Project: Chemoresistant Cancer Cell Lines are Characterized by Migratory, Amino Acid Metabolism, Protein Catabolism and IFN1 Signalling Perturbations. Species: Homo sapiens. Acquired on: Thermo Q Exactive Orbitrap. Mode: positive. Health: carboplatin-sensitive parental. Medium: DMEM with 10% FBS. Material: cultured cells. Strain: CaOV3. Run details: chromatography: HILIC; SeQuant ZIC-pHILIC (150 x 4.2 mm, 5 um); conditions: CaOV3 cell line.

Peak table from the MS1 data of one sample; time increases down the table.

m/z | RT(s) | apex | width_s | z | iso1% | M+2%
398.8402 | 863 | 4.5e6 | 13 | - | - | -
294.8732 | 863 | 3.5e6 | 17 | - | - | -
376.8585 | 863 | 2.9e6 | 17 | - | - | -
668.8240 | 863 | 2.7e6 | 12 | - | - | -
87.0792 | 863 | 2.6e6 | 11 | - | - | -
131.3134 | 863 | 2.6e6 | 8 | - | - | -
606.8244 | 863 | 2.4e6 | 8 | - | - | -
344.0053 | 863 | 2.2e6 | 13 | - | - | -
874.9084 | 863 | 2.0e6 | 10 | - | - | -
112.0872 | 863 | 1.6e6 | 35 | - | - | -
690.8044 | 863 | 1.6e6 | 11 | - | - | -
702.9040 | 863 | 1.5e6 | 10 | - | - | -
752.8049 | 863 | 1.4e6 | 10 | - | - | -
504.8051 | 863 | 1.2e6 | 8 | - | - | -
235.9224 | 863 | 1.1e6 | 8 | - | - | -
438.8595 | 864 | 3.5e6 | 12 | - | - | -
522.8417 | 864 | 3.1e6 | 11 | - | - | -
706.9463 | 864 | 3.0e6 | 11 | - | - | -
438.8332 | 864 | 1.8e6 | 12 | - | - | -
128.9384 | 864 | 1.8e6 | 8 | - | - | -
618.9225 | 864 | 1.6e6 | 12 | - | - | -
932.8660 | 864 | 1.5e6 | 7 | - | - | -
544.8254 | 864 | 1.2e6 | 5 | - | - | -
440.8569 | 864 | 1.1e6 | 14 | - | - | -
670.8225 | 864 | 1.1e6 | 7 | - | - | -
766.8968 | 864 | 1.0e6 | 6 | - | - | -
339.9640 | 864 | 9.5e5 | 10 | - | - | -
132.1150 | 865 | 7.3e6 | 13 | - | - | -
596.9412 | 865 | 7.0e6 | 15 | 1 | 15 | 33
500.8601 | 865 | 6.0e6 | 15 | - | - | -
354.8769 | 865 | 4.1e6 | 19 | - | - | -
416.8770 | 865 | 2.0e6 | 11 | - | - | -
502.8577 | 865 | 1.9e6 | 14 | - | - | -
273.9918 | 865 | 1.6e6 | 10 | - | - | -
132.8487 | 865 | 1.6e6 | 16 | - | - | -
334.8663 | 865 | 1.5e6 | 17 | - | - | -
378.8559 | 865 | 1.4e6 | 5 | - | - | -
356.8739 | 865 | 1.4e6 | 8 | - | - | -
538.9817 | 865 | 1.1e6 | 8 | - | - | -
764.9037 | 866 | 2.3e6 | 10 | - | - | -
460.8409 | 866 | 2.3e6 | 13 | - | - | -
233.9992 | 866 | 2.3e6 | 9 | - | - | -
560.8151 | 866 | 1.3e6 | 14 | - | - | -
155.0562 | 866 | 1.2e6 | 6 | - | - | -
186.9957 | 866 | 1.2e6 | 16 | - | - | -
434.8176 | 866 | 1.2e6 | 15 | - | - | -
586.8388 | 866 | 1.1e6 | 15 | - | - | -
165.0137 | 866 | 1.1e6 | 12 | - | - | -
682.9193 | 866 | 1.1e6 | 9 | - | - | -
418.8747 | 866 | 1.0e6 | 10 | - | - | -
644.7962 | 866 | 9.5e5 | 7 | - | - | -
228.9017 | 867 | 5.2e6 | 19 | - | - | -
390.8279 | 867 | 1.8e6 | 17 | - | - | -
240.0334 | 867 | 1.3e6 | 11 | - | - | -
512.9585 | 867 | 1.2e6 | 12 | - | - | -
822.8651 | 867 | 9.7e5 | 15 | - | - | -
680.9225 | 868 | 3.2e6 | 14 | - | - | -
352.8321 | 868 | 2.5e6 | 18 | - | - | -
371.0172 | 868 | 1.7e6 | 16 | - | - | -
222.0229 | 868 | 1.4e6 | 16 | - | - | -
558.8185 | 868 | 1.4e6 | 17 | - | - | -
392.8249 | 868 | 1.2e6 | 11 | - | - | -
524.8407 | 868 | 1.2e6 | 11 | - | - | -
472.9390 | 868 | 9.8e5 | 8 | - | - | -
476.9813 | 868 | 9.5e5 | 15 | - | - | -
332.8948 | 869 | 4.5e6 | 20 | - | - | -
272.8917 | 869 | 2.8e6 | 22 | - | - | -
248.9127 | 869 | 2.4e6 | 18 | - | - | -
412.8356 | 869 | 2.0e6 | 17 | - | - | -
173.0299 | 869 | 1.9e6 | 13 | - | - | -
656.8959 | 869 | 1.7e6 | 13 | - | - | -
450.9580 | 869 | 1.5e6 | 15 | - | - | -
666.9983 | 869 | 1.4e6 | 14 | - | - | -
536.9385 | 869 | 1.2e6 | 12 | - | - | -
676.8820 | 869 | 1.2e6 | 12 | - | - | -
234.0350 | 869 | 1.1e6 | 11 | - | - | -
212.0178 | 869 | 1.1e6 | 9 | - | - | -
287.0353 | 869 | 1.1e6 | 15 | - | - | -
430.9731 | 869 | 1.0e6 | 11 | - | - | -
776.9997 | 869 | 1.0e6 | 12 | - | - | -
188.9093 | 870 | 3.8e6 | 26 | - | - | -
534.9408 | 870 | 2.9e6 | 15 | - | - | -
164.9481 | 870 | 2.7e6 | 21 | - | - | -
328.8533 | 870 | 1.9e6 | 35 | - | - | -
525.0569 | 870 | 1.5e6 | 15 | - | - | -
693.0209 | 870 | 1.3e6 | 6 | - | - | -
486.9348 | 870 | 1.2e6 | 11 | - | - | -
465.0540 | 870 | 1.2e6 | 12 | - | - | -
250.9095 | 870 | 1.1e6 | 15 | - | - | -
668.9937 | 870 | 1.0e6 | 7 | - | - | -
222.9723 | 871 | 6.7e6 | 20 | - | - | -
282.9933 | 871 | 4.3e6 | 21 | - | - | -
248.9961 | 871 | 3.1e6 | 17 | - | - | -
203.0160 | 871 | 2.5e6 | 15 | - | - | -
286.8604 | 871 | 2.5e6 | 23 | - | - | -
463.0574 | 871 | 2.4e6 | 14 | - | - | -
508.9162 | 871 | 2.1e6 | 10 | - | - | -
306.8715 | 871 | 2.0e6 | 22 | - | - | -
342.9490 | 871 | 1.6e6 | 19 | - | - | -
738.8801 | 871 | 1.5e6 | 15 | - | - | -
128.9637 | 871 | 1.5e6 | 13 | - | - | -
510.9145 | 871 | 1.5e6 | 14 | - | - | -
284.9904 | 871 | 1.3e6 | 19 | - | - | -
279.9801 | 871 | 1.1e6 | 20 | - | - | -
129.0809 | 871 | 1.1e6 | 9 | - | - | -
132.8494 | 871 | 1.0e6 | 6 | - | - | -
151.0481 | 872 | 4.1e6 | 13 | - | - | -
104.9926 | 872 | 3.1e6 | 18 | - | - | -
428.9763 | 872 | 3.0e6 | 16 | - | - | -
257.9995 | 872 | 2.1e6 | 13 | - | - | -
334.8921 | 872 | 1.9e6 | 18 | - | - | -
476.8337 | 872 | 1.7e6 | 16 | 2 | 79 | -
308.8683 | 872 | 1.4e6 | 20 | - | - | -
126.9743 | 872 | 1.2e6 | 15 | - | - | -
414.8330 | 872 | 1.1e6 | 21 | - | - | -
220.9098 | 872 | 1.0e6 | 22 | - | - | -
390.8528 | 872 | 9.4e5 | 20 | - | - | -
350.8348 | 873 | 4.1e6 | 17 | - | - | -
402.9520 | 873 | 3.4e6 | 19 | - | - | -
130.0635 | 873 | 1.5e6 | 9 | - | - | -
640.9734 | 873 | 1.3e6 | 13 | - | - | -
583.0159 | 873 | 1.2e6 | 5 | - | - | -
592.8984 | 873 | 1.1e6 | 12 | - | - | -
341.2624 | 873 | 1.1e6 | 18 | - | - | -
714.8545 | 873 | 1.0e6 | 14 | - | - | -
724.9560 | 873 | 9.9e5 | 5 | - | - | -
249.1575 | 874 | 6.5e6 | 75 | 1 | 15 | -
570.9173 | 874 | 4.7e6 | 15 | - | - | -
572.9147 | 874 | 3.1e6 | 15 | - | - | -
340.9517 | 874 | 2.9e6 | 38 | - | - | -
546.8911 | 874 | 2.2e6 | 25 | - | - | -
654.8989 | 874 | 2.1e6 | 16 | - | - | -
344.9938 | 874 | 1.7e6 | 20 | - | - | -
344.8189 | 874 | 1.5e6 | 31 | - | - | -
750.9783 | 874 | 1.4e6 | 14 | - | - | -
410.7906 | 874 | 1.1e6 | 15 | - | - | -
224.9693 | 874 | 2.3e6 | 22 | - | - | -
366.9756 | 874 | 2.2e6 | 15 | - | - | -
367.0657 | 874 | 1.5e6 | 16 | - | - | -
628.8755 | 874 | 1.5e6 | 12 | - | - | -
712.8570 | 874 | 1.0e6 | 11 | - | - | -
246.8679 | 875 | 4.9e6 | 40 | - | - | -
157.0740 | 875 | 2.6e6 | 13 | - | - | -
474.8359 | 875 | 2.4e6 | 21 | - | - | -
630.8723 | 875 | 1.4e6 | 12 | - | - | -
642.9704 | 875 | 1.2e6 | 17 | - | - | -
352.2537 | 875 | 1.0e6 | 14 | - | - | -
284.8632 | 876 | 4.0e6 | 33 | - | - | -
132.0940 | 876 | 3.3e6 | 4 | - | - | -
544.8935 | 876 | 2.3e6 | 20 | - | - | -
330.8498 | 876 | 1.4e6 | 15 | - | - | -
408.7938 | 876 | 1.2e6 | 27 | - | - | -
386.8119 | 876 | 9.7e5 | 15 | - | - | -
128.9440 | 877 | 1.2e6 | 10 | - | - | -
389.0490 | 877 | 1.1e6 | 17 | - | - | -
331.9939 | 877 | 9.8e5 | 19 | - | - | -
304.0383 | 877 | 9.7e5 | 13 | - | - | -
269.9937 | 878 | 3.7e6 | 15 | - | - | -
384.1192 | 878 | 2.5e6 | 39 | 1 | 25 | -
261.0774 | 878 | 1.3e6 | 24 | - | - | -
344.0928 | 878 | 1.2e6 | 20 | - | - | -
531.8939 | 878 | 1.1e6 | 12 | - | - | -
557.9183 | 878 | 9.3e5 | 6 | - | - | -
261.9806 | 879 | 2.7e6 | 15 | - | - | -
243.9700 | 879 | 1.9e6 | 15 | - | - | -
385.9108 | 879 | 1.2e6 | 12 | - | - | -
305.9705 | 879 | 1.2e6 | 10 | - | - | -
389.9527 | 879 | 1.2e6 | 14 | - | - | -
329.9495 | 879 | 1.1e6 | 10 | - | - | -
309.9866 | 879 | 1.0e6 | 13 | - | - | -
366.0744 | 879 | 9.7e5 | 9 | - | - | -
268.1028 | 880 | 3.8e6 | 14 | - | - | -
203.0332 | 880 | 2.2e6 | 15 | - | - | -
295.1138 | 880 | 1.9e6 | 12 | - | - | -
203.0374 | 880 | 1.6e6 | 13 | - | - | -
353.9759 | 880 | 1.2e6 | 13 | - | - | -
339.0777 | 880 | 1.2e6 | 14 | - | - | -
450.8095 | 880 | 1.2e6 | 34 | - | - | -
627.9736 | 880 | 1.0e6 | 9 | - | - | -
162.0761 | 880 | 1.0e6 | 15 | - | - | -
688.8300 | 880 | 9.5e5 | 13 | - | - | -
238.0923 | 881 | 5.3e6 | 19 | - | - | -
470.1445 | 881 | 5.3e6 | 15 | 1 | 21 | -
142.0477 | 881 | 5.0e6 | 11 | - | - | -
327.9523 | 881 | 2.6e6 | 16 | - | - | -
301.9286 | 881 | 2.3e6 | 15 | - | - | -
204.0222 | 881 | 1.5e6 | 16 | - | - | -
404.0484 | 881 | 1.4e6 | 16 | - | - | -
86.0962 | 881 | 1.2e6 | 7 | - | - | -
184.1009 | 882 | 5.3e6 | 6 | - | - | -
312.0666 | 882 | 3.9e6 | 15 | - | - | -
303.9257 | 882 | 1.6e6 | 14 | - | - | -
289.9286 | 882 | 1.3e6 | 12 | - | - | -
203.0862 | 882 | 1.3e6 | 7 | - | - | -
601.9518 | 882 | 1.2e6 | 9 | - | - | -
363.9289 | 882 | 1.1e6 | 13 | - | - | -
422.9840 | 882 | 9.8e5 | 9 | - | - | -
281.9437 | 883 | 4.0e6 | 14 | - | - | -
460.0106 | 883 | 3.8e6 | 15 | - | - | -
223.9852 | 883 | 3.8e6 | 15 | - | - | -
